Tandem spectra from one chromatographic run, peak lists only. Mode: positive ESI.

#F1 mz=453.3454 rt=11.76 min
94.9383,13;177.1044,15;187.0349,100;188.0428,47;
188.0634,17;189.0414,17;213.7748,24;239.1414,17;
267.0015,14;320.9466,17;325.0657,26;329.0233,16;
329.1569,15;339.2788,16;348.3647,16;355.1333,13;
366.1198,16;368.1592,16;382.2595,25;382.3101,19;
384.8701,17;385.2410,18;386.2530,14;400.8238,14;
410.9887,14;413.2585,17;437.3154,14;439.3272,20;
445.1805,13;450.1645,16;451.1950,25;451.2272,25

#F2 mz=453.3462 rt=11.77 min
122.9735,4;134.9215,4;187.0371,100;188.0409,13;
188.0796,6;195.0182,5;205.0374,5;221.1531,6;
233.1065,6;243.1203,5;244.1171,5;246.9822,5;
250.8744,5;251.1360,5;263.2404,5;289.1725,5;
300.2999,5;307.0047,4;318.9926,5;322.0201,4;
324.1586,4;327.2464,5;330.0416,5;335.9229,5;
359.1184,7;361.3009,6;373.9227,10;393.8479,5;
400.2462,5;410.7868,7;411.2426,6;411.3192,5;
417.4508,4;424.4266,4;446.8483,4;451.2188,8

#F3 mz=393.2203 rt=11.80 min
156.9451,74;167.0345,61;257.9671,73;275.1149,71;
283.7013,100;292.1475,73;352.0247,58;354.9798,58;
355.2010,73;366.1923,69;373.2233,68;388.2931,76;
391.1944,89;391.2822,71

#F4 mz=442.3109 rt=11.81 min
161.1174,51;163.1465,59;179.0692,51;187.0635,53;
200.1050,46;224.1338,66;231.0882,49;245.0509,53;
248.1094,63;261.1210,56;274.8279,44;275.1116,64;
315.1033,57;317.0948,63;319.1707,79;347.1666,45;
353.2314,60;358.9605,48;368.1747,51;371.0166,47;
371.1584,61;371.2427,44;399.2444,74;399.2722,64;
402.3910,57;427.3134,71;427.3505,62;439.2441,63;
439.3942,52;440.2496,100;440.3414,63;440.3790,54

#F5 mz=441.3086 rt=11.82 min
97.9413,42;113.0956,32;122.0949,50;129.9897,36;
133.0815,50;151.1034,49;170.0902,48;173.0819,49;
185.1013,40;190.0138,32;239.0184,44;239.1999,49;
248.7521,42;265.9558,32;303.1201,51;311.2936,32;
316.2733,41;316.8326,41;341.2019,41;352.0918,41;
354.1181,35;363.2855,38;371.2119,100;375.1282,40;
387.3958,43;401.3459,44;422.2084,43;433.9686,37;
438.3730,32;438.7271,35;439.1898,38;439.2380,69;
439.2773,50;439.3440,50

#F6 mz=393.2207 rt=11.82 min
120.9851,67;125.1096,61;149.1362,64;158.9629,91;
181.8165,56;191.0931,76;195.1157,67;196.2094,100;
203.0908,83;221.1208,76;235.0670,83;254.2261,58;
257.0029,86;272.8195,82;277.1414,83;280.7599,89;
299.1395,65;313.1744,88;323.1634,71;347.1850,65;
355.3847,68;366.2227,77;388.4773,71;390.1810,59;
391.1058,62;391.1599,58;391.1805,92;391.2138,92;
391.2861,64

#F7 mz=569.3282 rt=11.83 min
140.1101,22;157.0971,19;158.9624,67;176.9774,21;
177.1786,16;184.0715,20;193.1227,17;226.9523,100;
267.2910,23;269.1025,16;287.1464,21;294.9357,17;
297.1505,21;309.1526,27;342.1654,18;352.8949,18;
358.1542,17;362.9243,54;363.9343,22;373.0810,19;
385.2450,16;393.2050,17;415.0929,19;430.9120,29;
432.9152,23;437.8691,20;452.3552,27;458.9577,21;
460.2415,19;487.4666,18;495.3123,22;501.9450,18;
565.3597,20;566.4467,29;566.5208,17;567.4288,17

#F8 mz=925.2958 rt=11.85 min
158.9659,12;223.0652,28;225.0448,15;247.1693,14;
266.9984,20;267.9932,12;281.0480,27;285.0124,15;
297.0822,34;298.0989,22;299.0592,22;300.0994,14;
310.9207,14;341.0174,38;355.0681,100;356.0746,29;
357.0713,45;359.0308,17;360.0240,14;371.0997,65;
372.0978,14;373.0898,27;409.8993,13;419.1549,12;
429.0872,27;432.9318,12;445.1134,44;447.1166,19;
514.8898,12;521.1295,25;564.4595,12;588.5386,14;
793.5326,12;889.2271,18;922.0075,47;922.9893,18

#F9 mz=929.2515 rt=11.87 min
223.0640,23;266.9951,46;282.0493,20;287.0071,27;
297.0808,23;344.0123,21;355.0669,55;356.0685,54;
357.0653,53;359.0245,23;360.0192,31;371.1007,100;
372.0984,45;373.0924,47;374.0957,23;429.0861,38;
430.0893,26;430.9048,32;431.0881,39;445.1233,32;
446.1131,39;447.1184,28;448.1139,32;519.1311,18;
520.1433,25;579.1453,23;580.1176,25;653.1540,19;
859.5497,21;890.2154,44;891.2267,27;925.2610,22;
926.2565,50;927.2609,41;927.6835,21;927.7343,21

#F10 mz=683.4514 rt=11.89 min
117.0865,48;142.0547,57;158.9576,61;173.1314,55;
187.1448,51;209.0450,66;212.8679,48;226.9524,91;
230.1119,49;265.9675,57;266.1923,64;272.9835,57;
340.2943,52;344.2252,54;411.2101,53;411.3190,53;
415.0395,67;430.9147,60;481.2264,49;554.8542,67;
571.8487,59;572.8387,66;597.3203,48;600.1411,54;
603.5284,54;606.5821,60;613.3288,100;613.4516,56;
616.4858,86;627.3564,64;635.3147,51;645.9801,48;
651.3969,66;680.4124,49;680.5292,66;681.5533,49

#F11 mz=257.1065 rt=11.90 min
151.0542,87;158.0959,98;239.1503,91;240.1451,100;
255.1210,78;255.1846,96

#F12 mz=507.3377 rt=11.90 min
121.0659,27;129.9827,25;171.0617,31;200.0990,36;
232.1324,35;243.1196,25;256.1931,29;259.1119,38;
272.1656,48;287.1459,25;300.9655,39;304.9686,33;
334.2110,28;336.1634,33;369.9934,39;371.1653,30;
373.3533,29;381.3144,29;421.2109,28;436.9405,34;
437.2314,100;437.3403,40;438.2265,50;438.2681,25;
440.7415,33;441.2878,33;450.2610,28;467.3102,27;
468.4161,25;469.3687,26;470.7874,39;471.2623,35;
504.8099,34;505.2917,37;505.3318,26

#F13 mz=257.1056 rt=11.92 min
116.0748,72;167.0916,100;168.0954,77;177.1122,86;
185.0416,86;189.0823,84;208.0395,75;239.1535,93;
255.1148,68;255.1847,63

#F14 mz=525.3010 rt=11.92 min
122.0970,48;187.0497,44;200.9500,60;216.0525,47;
217.1359,48;227.1969,49;243.1172,45;256.2618,45;
265.9718,52;268.3059,100;286.3039,76;291.2365,46;
301.1590,44;305.1669,51;321.1460,51;324.9543,47;
358.0451,48;386.2019,52;391.9077,56;399.3830,58;
428.3458,44;441.1679,48;445.3708,57;455.3172,58;
483.2277,58;485.3511,56;498.4116,66;506.5416,85;
507.4286,47;521.8574,43;522.3541,65;522.6060,53;
523.2782,70;523.5974,49

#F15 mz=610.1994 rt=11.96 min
130.1598,12;151.0469,13;155.9867,11;182.0766,19;
200.9541,12;225.0468,14;239.0973,12;265.9638,17;
266.9982,15;268.9843,12;270.9667,18;281.0527,28;
285.0098,32;299.0621,29;300.2619,12;326.9597,22;
335.9665,12;339.0294,12;355.0205,12;355.0722,100;
356.0699,63;357.0652,49;359.0391,12;373.0984,25;
400.9794,24;416.0390,13;420.0204,13;431.3817,12;
472.9094,18;498.9047,11;501.3028,11;573.8632,13;
577.1227,21;595.1658,12;606.4201,14;608.3755,16

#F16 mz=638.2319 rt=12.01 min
122.0943,19;135.0047,19;158.9672,33;161.0162,19;
161.1273,19;174.9794,19;209.0423,21;226.9506,86;
264.2667,21;268.2979,29;274.1371,19;294.9428,38;
300.9657,20;300.9933,20;362.9289,52;363.9316,21;
364.9481,19;375.2089,26;427.2240,23;430.9157,100;
431.9124,41;473.2012,52;489.8587,24;569.3157,83;
570.3180,45;618.6246,21;620.0531,19;634.4614,31;
634.4998,31;634.6473,31;635.1189,38;635.4175,26;
635.6601,28;636.3738,19;636.4540,23;636.6572,28

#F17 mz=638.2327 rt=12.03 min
158.9700,22;172.1147,19;201.0967,20;226.9498,100;
231.9265,20;252.2629,20;268.3053,41;275.0399,21;
283.2555,20;294.9420,20;311.2618,20;311.3039,22;
362.9274,95;363.9416,29;366.3656,30;366.9461,20;
398.2349,22;430.9171,93;431.9212,33;439.2078,22;
473.1968,24;530.6110,23;549.5204,19;569.3090,48;
616.6128,22;618.6105,22;634.4471,32;634.6413,54;
635.1245,30;635.4084,42;635.4511,26;635.6494,41;
636.3392,22;636.3861,27;636.5996,26;636.6518,32

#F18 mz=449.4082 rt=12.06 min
107.9628,34;148.8590,35;149.0290,50;180.9131,34;
194.8097,39;226.9478,39;242.9277,33;242.9494,51;
243.9382,37;294.7471,42;343.1996,36;344.0810,51;
347.1583,61;381.2976,100;382.2961,68;383.0138,35;
400.7076,35;423.1032,38;425.3447,37;442.9242,31;
446.7931,41;447.1415,43;447.1800,47;447.2137,47;
447.2641,43;447.3915,33

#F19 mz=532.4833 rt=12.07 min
134.9999,42;143.9675,33;147.1189,49;183.0683,36;
218.1130,40;221.0286,44;226.9521,51;226.9988,42;
240.9781,50;271.1489,41;274.7678,34;275.1010,40;
277.0811,39;297.0469,35;303.1090,42;305.7437,47;
309.1344,49;320.1367,59;322.1426,53;332.1507,50;
338.3736,39;363.1596,37;374.3879,41;420.6922,42;
461.1909,37;465.2048,49;468.5622,51;472.5370,34;
488.2037,39;519.1425,34;529.2601,34;529.3169,100;
529.8379,54;530.3242,77;530.4226,35

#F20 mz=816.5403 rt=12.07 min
109.9231,32;129.9862,36;184.0737,67;185.1171,31;
210.0471,41;226.9468,78;262.9948,33;297.2081,36;
303.9340,34;325.0651,30;339.2855,30;361.2740,33;
384.3856,34;397.1194,31;448.9151,32;463.2089,100;
481.2307,33;482.2348,40;490.8492,30;497.3012,30;
511.9149,34;527.4117,36;545.1021,30;606.5516,34;
608.8820,32;631.5688,34;649.2504,30;731.3754,31;
747.5187,30;757.5445,31;761.6295,32;812.5981,64;
812.8047,30;813.4814,36;814.6080,80;814.8763,37

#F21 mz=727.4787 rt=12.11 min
133.1017,42;176.1044,37;197.9739,43;215.1318,37;
226.9481,37;256.0652,42;265.9549,37;277.2199,42;
310.3175,42;311.2820,35;326.9434,40;405.2080,36;
443.2921,41;463.3010,37;474.2809,42;483.8477,39;
525.2841,50;534.5766,37;575.2209,52;590.5092,61;
616.5291,49;641.3721,42;642.3585,35;657.3655,80;
657.6282,75;658.4423,47;658.5903,37;659.3104,38;
664.4647,39;685.4406,47;686.4331,43;713.7693,57;
723.3154,45;724.5092,36;725.4296,100;725.4924,37

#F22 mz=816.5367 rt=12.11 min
111.1172,38;124.9977,35;132.9846,34;141.0957,34;
146.9657,43;184.0712,100;200.9466,32;226.9487,31;
227.9527,35;268.9580,33;270.9803,31;277.0278,32;
337.0354,39;362.2877,34;362.9165,32;394.8820,32;
401.2250,32;428.8473,53;430.9180,43;446.9691,38;
461.2093,37;463.2173,44;481.2281,43;490.2449,42;
514.8309,35;540.2310,31;628.4819,31;629.5333,32;
671.4525,32;779.5053,42;790.6206,35;812.5795,64;
813.5040,35;813.6194,52;814.0464,31;814.6340,58

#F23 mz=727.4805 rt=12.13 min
135.0022,56;158.9650,51;161.0917,64;197.9798,64;
209.0477,56;226.7441,61;229.0627,74;252.9709,65;
292.2420,72;311.1280,63;349.1481,51;362.0837,49;
373.1456,62;379.2192,47;401.2455,64;430.8962,48;
453.8860,53;537.3316,93;554.3058,56;557.2795,64;
591.3273,56;619.5371,84;633.5754,54;644.4839,52;
657.5891,100;658.5963,57;658.6456,52;659.3828,52;
661.4739,58;664.4142,62;681.4504,59;685.4172,81;
685.4516,96;685.6230,49;725.4346,48;725.6756,51

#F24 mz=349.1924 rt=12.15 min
133.1088,27;209.0450,32;226.9450,35;237.9458,35;
307.2487,54;327.1851,28;332.1339,35;334.3311,37;
347.0956,32;347.1234,20;347.1691,100;347.2031,31

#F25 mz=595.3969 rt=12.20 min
122.0968,31;127.0372,26;215.9821,27;226.9503,45;
229.0477,34;230.1088,41;241.8468,26;243.9428,34;
253.1228,30;262.2500,26;265.0152,37;303.1402,33;
321.1706,46;349.1741,35;409.2917,26;410.1857,30;
410.4074,34;425.1725,30;435.0211,26;442.0872,28;
454.3057,35;458.0025,34;471.4391,35;507.7418,26;
517.2630,31;525.2928,100;526.2886,28;527.2495,35;
528.0790,26;543.5988,44;549.2866,28;559.3385,35;
584.4871,26;591.3612,26;592.7263,26;593.3535,29

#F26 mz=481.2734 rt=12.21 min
149.0241,60;155.9369,42;216.9393,66;225.1412,38;
226.9538,46;233.1458,43;305.3195,37;326.8863,53;
332.1844,44;351.6544,43;373.2071,61;375.1929,39;
377.1647,72;393.1410,48;399.2394,46;409.2957,42;
415.2582,45;441.2968,100;442.2964,54;475.9424,50;
478.2804,51;478.3195,48;478.7765,63;479.2313,37;
479.2903,61;479.3389,52;479.3727,45;479.4297,42

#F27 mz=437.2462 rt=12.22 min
121.0657,77;142.0569,86;196.1280,72;211.9949,83;
217.1091,89;231.1208,58;232.9998,89;245.1218,61;
261.1685,58;303.1470,59;329.1705,78;352.1693,100;
419.3709,67;424.1800,58;434.2141,62;434.3364,59;
435.2178,47;435.2691,98

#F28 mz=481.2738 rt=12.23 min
196.1113,60;213.0738,49;221.1349,42;226.9477,34;
232.9239,33;241.8280,48;243.8650,33;275.1635,46;
296.3716,41;297.7810,37;356.9870,35;397.1390,47;
412.2107,41;416.0976,50;433.8804,61;438.3343,46;
439.1344,41;441.2970,100;442.2908,49;443.3050,34;
463.2071,36;473.4627,51;475.7815,50;478.2105,35;
478.2714,43;479.1738,54;479.2444,39;479.4251,40

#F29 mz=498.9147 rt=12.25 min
100.9509,11;123.0354,14;135.0441,10;139.9688,10;
158.9628,32;169.1289,10;190.1235,9;198.9387,11;
226.9505,100;227.9518,18;257.1050,11;258.1429,9;
275.1082,9;289.0916,8;294.9405,16;297.0922,9;
303.0404,11;333.1141,11;362.9265,26;364.9294,10;
423.3416,8;425.1734,9;430.0650,9;433.2188,12;
451.2671,8;455.3157,11;456.3105,9;457.4203,11;
463.7867,9;464.2838,10;496.3888,9;496.5396,9;
497.2461,20;497.3201,8;497.3600,8;497.3955,10

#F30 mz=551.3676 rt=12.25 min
156.0789,20;209.0396,20;222.9826,30;249.0786,25;
260.1093,19;261.1370,21;265.9494,22;266.2808,20;
267.2904,21;284.3014,27;295.1373,20;334.9904,20;
337.2372,20;345.0161,20;357.2061,22;375.0358,20;
382.3025,30;409.1316,28;421.2855,20;481.2652,100;
482.2683,39;483.2851,26;485.3560,25;486.9440,24;
503.3367,23;504.3058,21;508.7565,26;532.2443,27;
533.2040,20;533.3326,20;541.8896,20;548.3602,55;
549.3071,23;549.3546,31;549.4883,38;549.6188,20

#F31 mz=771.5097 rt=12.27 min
125.0052,11;136.1122,13;158.9670,24;177.0915,13;
184.0754,20;197.9748,14;201.0632,14;213.1125,11;
226.9496,100;227.9538,13;265.9627,17;313.2734,12;
320.8651,13;338.2870,11;339.2884,32;340.2858,17;
341.3112,16;354.2796,13;362.9315,20;407.9619,14;
430.9106,30;433.2307,30;434.2395,14;498.9029,50;
499.9330,13;513.4033,12;566.8901,59;568.9235,13;
569.0326,17;634.8779,21;638.3641,12;707.4644,16;
737.1465,12;768.6615,25;769.6352,22;769.8187,15

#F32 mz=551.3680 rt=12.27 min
169.0800,21;186.0827,22;215.0891,20;218.0961,23;
227.1285,20;228.9521,23;232.9765,24;263.1861,26;
266.2838,24;267.2895,30;284.2984,20;287.1636,28;
292.9611,32;298.3421,24;324.8546,24;347.1892,31;
352.8954,27;369.2180,29;443.3027,24;455.3341,22;
465.2494,35;478.4169,26;481.2683,100;482.2693,44;
487.1685,20;503.2436,41;504.2662,20;510.2167,20;
534.4596,33;540.8303,24;548.4495,24;548.6125,25;
548.8502,24;549.3455,28;549.4890,23

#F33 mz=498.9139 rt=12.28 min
129.9922,11;158.9639,13;159.9706,6;175.0140,7;
177.1153,8;201.0745,7;226.9512,100;227.9567,6;
239.1479,6;272.0811,9;289.0886,6;292.9543,6;
294.9389,12;295.0967,7;302.8400,6;303.0997,6;
309.9931,8;319.3914,9;362.9244,19;397.1407,7;
425.3175,8;430.9135,8;437.3619,6;455.3177,14;
456.3141,8;458.9651,8;463.2690,8;467.2513,9;
468.7965,7;495.5565,6;496.1812,6;496.2477,6;
497.2524,7;497.3120,6

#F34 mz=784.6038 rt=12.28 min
122.0929,9;123.0334,11;124.9986,10;146.9780,11;
158.9631,10;166.9704,9;175.0271,9;184.0733,100;
200.9485,11;226.9528,25;257.0735,9;265.9725,10;
319.1319,12;352.9066,10;430.9159,11;442.2979,10;
470.9139,10;493.2296,9;523.2184,10;579.5305,15;
599.4988,9;602.5263,10;605.9030,10;629.6127,10;
641.5881,14;649.4555,9;669.5702,9;687.4489,10;
700.4200,11;716.4116,9;717.5517,11;718.3940,10;
725.5090,12;780.5236,16;781.5589,20;782.5198,19

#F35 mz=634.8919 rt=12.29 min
133.0857,16;158.9653,35;221.1468,15;226.9493,100;
243.1107,15;255.9317,15;261.1267,16;262.2508,13;
266.2818,37;268.3006,27;269.3141,16;271.0669,24;
283.2014,13;286.3203,18;294.9371,15;362.9246,66;
363.0647,15;363.9371,14;383.7616,15;390.3372,15;
401.9430,26;430.5055,15;430.9116,90;431.9093,23;
465.1790,22;467.3484,16;498.8992,17;499.3885,16;
499.9133,14;569.3126,28;583.4628,15;616.6594,15;
632.3111,25;632.4401,16;632.6252,23;633.2889,15

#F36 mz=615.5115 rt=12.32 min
158.9622,13;179.1030,12;181.0841,15;184.9869,12;
189.9856,13;205.1079,13;226.9577,12;231.0872,12;
255.1649,11;308.2949,14;340.3521,11;345.2512,12;
353.0616,12;359.2530,10;361.0388,15;393.2165,11;
401.9503,16;408.9770,12;413.3342,11;432.1534,14;
435.1820,12;441.3003,12;442.2997,12;469.3649,24;
482.2557,11;500.2684,15;543.2729,14;558.8575,11;
559.0739,12;561.3907,12;573.3534,14;612.1796,17;
612.3430,14;613.3335,100;613.4094,11;613.5429,14

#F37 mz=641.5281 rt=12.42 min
129.9871,24;171.0199,16;252.2435,23;264.2650,20;
265.9713,16;287.1423,17;304.9822,16;315.2755,14;
338.2820,12;339.2927,17;341.2929,21;363.2884,15;
366.3969,16;393.2118,23;418.2472,14;461.3250,20;
469.9109,16;513.1714,17;526.7675,17;531.0868,14;
559.3194,15;571.8909,13;572.6619,15;573.3334,13;
598.2510,14;600.9791,16;601.5792,16;609.3089,19;
639.2617,14;639.4020,100;639.5064,21;639.5434,25;
639.9963,14

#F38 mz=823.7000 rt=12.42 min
123.1145,46;127.1448,80;139.1083,53;184.0759,92;
195.0068,49;209.0419,59;226.9297,44;265.2418,45;
312.2659,45;313.2792,52;340.2902,53;389.2570,45;
416.3533,56;459.2506,57;469.2944,47;519.4349,100;
521.4572,51;523.4805,49;524.4731,49;547.4710,61;
549.4634,46;566.9156,71;571.5389,53;573.5669,72;
574.4773,61;575.4954,53;578.5329,54;602.5506,54;
617.8641,44;623.4998,57;725.1096,47;756.5543,70;
765.5966,47;819.4996,48;820.5228,51;821.5047,74

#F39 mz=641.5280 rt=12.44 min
111.1154,27;214.1180,23;216.7930,19;216.9190,19;
226.9508,30;232.9061,20;234.8960,28;309.2887,19;
337.2675,49;339.2932,21;340.3018,26;366.3822,28;
393.2124,21;410.8513,21;439.2268,18;458.3096,22;
471.3230,21;476.8722,23;503.9210,19;504.9353,25;
521.3530,26;537.9031,27;544.6992,22;555.2483,19;
570.1518,19;572.3486,27;573.3486,24;574.9647,23;
575.3130,23;586.0423,25;590.5880,23;608.0140,19;
626.5995,20;637.5150,27;638.6592,20;639.4085,100

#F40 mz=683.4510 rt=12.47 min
149.1335,54;184.0658,47;194.1245,57;216.9247,66;
226.9570,51;243.1202,64;316.2198,48;316.2799,65;
337.2805,51;377.8453,51;378.8785,42;381.3455,38;
409.1913,49;414.8977,48;424.8405,48;431.0923,56;
463.2505,45;528.7700,64;544.9683,42;553.4025,45;
556.8525,45;578.5958,100;607.7391,44;615.5036,80;
615.9969,43;619.5386,49;640.4501,64;642.5261,53;
645.6010,51;646.5770,38;680.2516,45;680.4676,57;
680.5762,51;681.4138,48;681.4612,45;681.5662,98

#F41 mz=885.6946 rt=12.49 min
124.9981,38;135.1132,40;171.0928,41;184.0748,51;
197.0719,51;198.1001,47;226.9530,57;260.2306,42;
265.9714,39;270.9687,39;297.0939,39;362.9245,35;
407.2173,38;429.1733,43;457.2788,36;463.2030,39;
481.2217,42;482.2391,44;536.8289,40;543.2647,37;
559.3572,50;601.5696,38;639.5284,36;641.5073,35;
703.5591,44;730.9772,36;759.5444,35;800.3740,37;
815.4851,35;819.5063,100;820.4734,37;871.7009,39;
881.2191,39;882.6309,44;883.5173,44;883.7842,39

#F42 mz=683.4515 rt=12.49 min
129.9872,60;133.0880,64;158.9600,51;174.9370,51;
207.0332,53;226.9513,78;242.1283,72;289.8423,56;
318.9389,53;344.9894,53;358.1985,64;362.9214,69;
397.2225,49;430.8978,67;443.2591,53;448.8897,53;
459.2252,50;473.3070,56;481.2741,56;498.9130,59;
512.2480,51;526.4572,50;559.3054,56;611.4866,59;
613.3397,88;615.4973,56;616.4952,55;622.8940,51;
627.4556,51;635.3192,58;637.6683,67;641.3813,58;
680.5642,100;681.2529,54;681.4626,67;681.5054,86

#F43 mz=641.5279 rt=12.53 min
165.0262,5;174.9391,5;193.1413,4;199.0952,4;
223.0951,5;226.9550,11;237.1548,4;265.9646,4;
340.3012,5;343.1830,4;359.2106,4;362.9403,4;
366.3807,4;367.3940,7;412.9980,4;430.9275,5;
447.4320,4;447.9130,4;461.8463,4;488.8589,4;
505.0244,4;517.3765,4;535.0702,4;570.3084,4;
571.3480,4;573.7828,4;573.9496,4;583.9065,6;
609.6154,4;620.0491,4;629.1133,4;639.2742,4;
639.3235,4;639.4266,70;639.5609,4;641.5286,100

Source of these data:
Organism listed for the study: Homo sapiens
Mass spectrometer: maXis
Preparation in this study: Samples extracted with ethyl acetate or methanol; analysed by LC-MS/MS on a maXis qTOF instrument.
Clinical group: cystic fibrosis
Extract: ethyl acetate
Title: Lung cysticFibrosis tandemMS
